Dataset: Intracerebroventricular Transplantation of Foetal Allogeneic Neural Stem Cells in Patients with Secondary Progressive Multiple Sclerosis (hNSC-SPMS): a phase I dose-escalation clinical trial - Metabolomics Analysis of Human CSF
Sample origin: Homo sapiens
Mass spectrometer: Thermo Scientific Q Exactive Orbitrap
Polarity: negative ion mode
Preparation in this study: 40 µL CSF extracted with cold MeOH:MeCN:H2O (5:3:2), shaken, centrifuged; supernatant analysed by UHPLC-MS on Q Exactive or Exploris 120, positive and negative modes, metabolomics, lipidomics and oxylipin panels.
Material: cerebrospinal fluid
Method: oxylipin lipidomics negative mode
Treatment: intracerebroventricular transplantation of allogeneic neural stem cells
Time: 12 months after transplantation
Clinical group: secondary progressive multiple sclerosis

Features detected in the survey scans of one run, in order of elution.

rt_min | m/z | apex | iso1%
4.95 | 567.1426 | 2.9e4 | -
4.95 | 303.0027 | 2.8e4 | -
4.95 | 527.0205 | 2.7e4 | -
4.95 | 530.3021 | 2.6e4 | -
4.95 | 337.2155 | 2.5e4 | -
4.95 | 645.0660 | 2.1e5 | 49
4.95 | 407.1875 | 1.1e5 | 21
4.95 | 509.0087 | 6.6e4 | -
4.95 | 583.0288 | 6.3e4 | -
4.95 | 106.0397 | 5.2e4 | -
4.95 | 166.0864 | 3.5e4 | -
4.95 | 689.0932 | 2.7e4 | -
4.95 | 713.0541 | 2.4e4 | -
4.95 | 759.0431 | 2.1e4 | -
4.95 | 135.0552 | 2.1e4 | -
4.96 | 584.0294 | 4.2e4 | -
4.96 | 159.8929 | 3.8e4 | -
4.96 | 585.0271 | 2.9e4 | -
4.96 | 341.2698 | 2.7e4 | -
4.96 | 397.1587 | 2.7e4 | -
4.96 | 475.1750 | 2.4e4 | -
4.96 | 484.0413 | 4.5e4 | -
4.96 | 238.6728 | 3.3e4 | -
4.96 | 289.9369 | 2.3e4 | -
4.97 | 567.4381 | 3.0e5 | 37
4.97 | 185.1176 | 4.6e4 | -
4.97 | 647.1081 | 3.4e4 | 66
4.98 | 261.1346 | 4.3e4 | -
4.98 | 635.4258 | 5.1e4 | 34
4.98 | 627.4959 | 2.5e4 | -
4.98 | 270.2154 | 2.4e4 | -
4.99 | 307.1951 | 7.0e4 | 23
4.99 | 411.1582 | 3.2e4 | -
4.99 | 164.8946 | 2.5e4 | -
4.99 | 249.9782 | 2.0e4 | -
4.99 | 381.2320 | 6.5e4 | -
5.00 | 597.0813 | 1.6e5 | 52
5.00 | 643.0865 | 5.3e4 | 49
5.00 | 472.3283 | 3.7e4 | -
5.01 | 224.0321 | 1.2e5 | -
5.01 | 425.0712 | 5.2e4 | -
5.01 | 463.0957 | 2.7e5 | 38
5.01 | 419.0510 | 2.7e5 | 32
5.01 | 343.0528 | 2.3e5 | 20
5.01 | 499.0722 | 1.9e5 | 43
5.01 | 441.0328 | 1.6e5 | 34
5.01 | 228.9659 | 1.5e5 | -
5.01 | 553.1274 | 8.0e4 | -
5.01 | 271.0133 | 7.7e4 | -
5.01 | 593.4539 | 7.6e4 | 28
5.01 | 302.0050 | 7.2e4 | -
5.01 | 377.0389 | 5.3e4 | -
5.01 | 347.0114 | 4.2e4 | -
5.01 | 727.4434 | 3.9e4 | -
5.01 | 526.0907 | 2.7e4 | -
5.01 | 229.9652 | 2.3e4 | -
5.01 | 237.0437 | 2.3e4 | -
5.01 | 555.1251 | 2.1e4 | -
5.01 | 391.0924 | 2.1e4 | -
5.01 | 567.1429 | 2.1e4 | -
5.01 | 309.0837 | 2.0e4 | -
5.02 | 544.3857 | 8.8e4 | 37
5.02 | 463.2341 | 5.7e4 | 31
5.02 | 227.2014 | 5.2e4 | -
5.02 | 303.0024 | 4.4e4 | -
5.03 | 566.3467 | 2.0e5 | 29
5.03 | 255.2330 | 1.8e5 | 18
5.03 | 347.2441 | 1.3e5 | 22
5.03 | 283.2645 | 9.3e4 | 22
5.03 | 299.2018 | 7.9e4 | 26
5.03 | 505.0520 | 5.4e4 | -
5.03 | 425.2582 | 3.9e4 | -
5.03 | 337.2152 | 3.9e4 | -
5.03 | 634.3347 | 2.4e4 | -
5.03 | 446.1613 | 2.3e4 | -
5.03 | 226.0064 | 1.5e5 | 8
5.03 | 227.0040 | 1.1e5 | -
5.03 | 223.3754 | 8.2e4 | -
5.03 | 239.4450 | 5.3e4 | -
5.03 | 323.2205 | 4.5e4 | -
5.03 | 165.2611 | 4.1e4 | -
5.03 | 208.9758 | 2.5e4 | -
5.03 | 351.2519 | 2.4e4 | -
5.03 | 452.2783 | 2.2e4 | -
5.03 | 149.1983 | 2.1e4 | -
5.04 | 613.0753 | 6.2e4 | 54
5.04 | 222.6839 | 4.8e4 | -
5.04 | 159.0085 | 3.1e4 | -
5.04 | 238.6776 | 3.0e4 | -
5.04 | 291.0162 | 2.9e4 | -
5.04 | 233.0280 | 2.9e4 | -
5.04 | 674.1293 | 2.6e4 | 65
5.04 | 164.8209 | 2.4e4 | -
5.04 | 127.0369 | 2.2e4 | -
5.04 | 393.1050 | 2.0e4 | -
5.05 | 647.1100 | 2.1e5 | 56
5.05 | 509.1005 | 1.1e5 | 37
5.05 | 222.6788 | 6.3e4 | -
5.05 | 307.0473 | 5.8e4 | -
5.05 | 653.4064 | 5.0e4 | 39
5.05 | 238.6716 | 4.1e4 | -
5.05 | 429.2857 | 2.6e4 | -
5.05 | 165.0658 | 2.5e4 | -
5.05 | 356.1869 | 2.3e4 | -
5.05 | 164.8176 | 3.4e4 | -
5.05 | 451.0228 | 2.1e4 | -
5.06 | 569.0678 | 1.4e5 | 45
5.06 | 375.0252 | 7.4e4 | 25
5.06 | 559.0389 | 5.4e4 | 44
5.06 | 342.2651 | 3.1e4 | -
5.06 | 512.2372 | 2.2e4 | -
5.07 | 127.0389 | 2.1e4 | -
5.08 | 483.0409 | 1.2e5 | 36
5.08 | 508.0309 | 2.6e4 | -
5.08 | 537.0960 | 6.2e4 | 36
5.08 | 502.3757 | 3.3e4 | -
5.10 | 531.3176 | 7.2e4 | 36
5.10 | 561.0571 | 7.5e4 | 31
5.10 | 589.0702 | 4.8e4 | 42
5.10 | 317.0188 | 3.7e4 | -
5.11 | 629.1258 | 3.1e5 | 46
5.11 | 453.0368 | 3.0e5 | 18
5.11 | 347.0113 | 2.5e5 | 22
5.11 | 232.9244 | 2.2e5 | -
5.11 | 671.1002 | 1.8e5 | 60
5.11 | 602.0893 | 1.6e5 | 44
5.11 | 274.9719 | 1.4e5 | -
5.11 | 465.0561 | 1.2e5 | 44
5.11 | 507.0021 | 1.2e5 | 28
5.11 | 491.0906 | 9.7e4 | 42
5.11 | 731.0670 | 8.2e4 | -
5.11 | 306.9611 | 7.6e4 | -
5.11 | 732.0675 | 6.7e4 | -
5.11 | 623.1261 | 6.6e4 | -
5.11 | 733.0666 | 6.2e4 | 40
5.11 | 643.1413 | 6.0e4 | 55
5.11 | 564.3444 | 5.0e4 | 44
5.11 | 627.1094 | 4.3e4 | -
5.11 | 527.0208 | 3.9e4 | -
5.11 | 539.0125 | 3.9e4 | -
5.11 | 389.0587 | 3.2e4 | -
5.11 | 233.9240 | 3.1e4 | -
5.11 | 615.1102 | 2.9e4 | 56
5.11 | 234.9214 | 2.5e4 | -
5.11 | 490.9987 | 2.5e4 | -
5.11 | 471.0248 | 2.5e4 | -
5.11 | 537.0776 | 2.5e4 | -
5.11 | 380.9975 | 2.2e4 | -
5.11 | 607.0680 | 2.2e4 | -
5.11 | 268.9427 | 2.1e4 | -
5.11 | 320.9770 | 2.1e4 | -
5.11 | 539.0936 | 2.0e5 | 46
5.11 | 645.0663 | 1.7e5 | 51
5.11 | 350.9699 | 1.5e5 | 21
5.11 | 699.0766 | 1.3e5 | 54
5.11 | 418.9589 | 1.3e5 | 39
5.11 | 305.9635 | 9.3e4 | -
5.11 | 393.0170 | 8.4e4 | 19
5.11 | 653.0867 | 8.4e4 | 49
5.11 | 581.0483 | 7.3e4 | 39
5.11 | 641.0162 | 3.4e4 | 60
5.11 | 643.0583 | 3.3e4 | -
5.11 | 628.1094 | 3.1e4 | -
5.11 | 525.0427 | 3.1e4 | -
5.11 | 607.0005 | 2.7e4 | -
5.11 | 576.9970 | 2.6e4 | -
5.11 | 563.0360 | 2.2e4 | -
5.11 | 513.0595 | 2.2e4 | -
5.11 | 700.9833 | 2.1e4 | -
5.11 | 342.9596 | 2.1e4 | -
5.12 | 635.0373 | 1.8e5 | 51
5.12 | 315.0581 | 1.5e5 | -
5.12 | 667.0484 | 1.3e5 | 61
5.12 | 638.1257 | 3.9e4 | 66
5.12 | 611.1335 | 3.1e4 | -
5.12 | 624.1082 | 3.1e4 | -
5.12 | 698.2873 | 3.1e4 | -
5.12 | 701.1650 | 2.9e4 | -
5.12 | 533.0052 | 2.8e4 | -
5.12 | 713.0538 | 2.6e4 | -
5.12 | 759.0443 | 2.2e4 | 59
5.13 | 659.0275 | 1.2e5 | 54
5.13 | 647.1096 | 1.1e5 | 53
5.13 | 240.0637 | 8.7e4 | -
5.13 | 701.4275 | 6.3e4 | 54
5.13 | 691.3985 | 2.8e4 | -
5.13 | 624.1290 | 2.3e4 | -
5.13 | 689.0923 | 2.3e4 | 59
5.13 | 317.0548 | 2.2e4 | -
5.13 | 725.3231 | 5.6e4 | 49
5.13 | 316.0573 | 2.9e4 | -
5.13 | 739.3390 | 2.5e4 | -
5.14 | 415.1469 | 3.8e4 | -
5.14 | 369.1411 | 8.2e4 | 21
5.15 | 333.1382 | 8.8e4 | -
5.15 | 583.2567 | 8.4e4 | 42
5.17 | 613.0756 | 6.5e4 | 49
5.17 | 553.0366 | 2.8e4 | -
5.19 | 357.0141 | 2.5e5 | 26
5.19 | 351.2214 | 2.7e4 | -
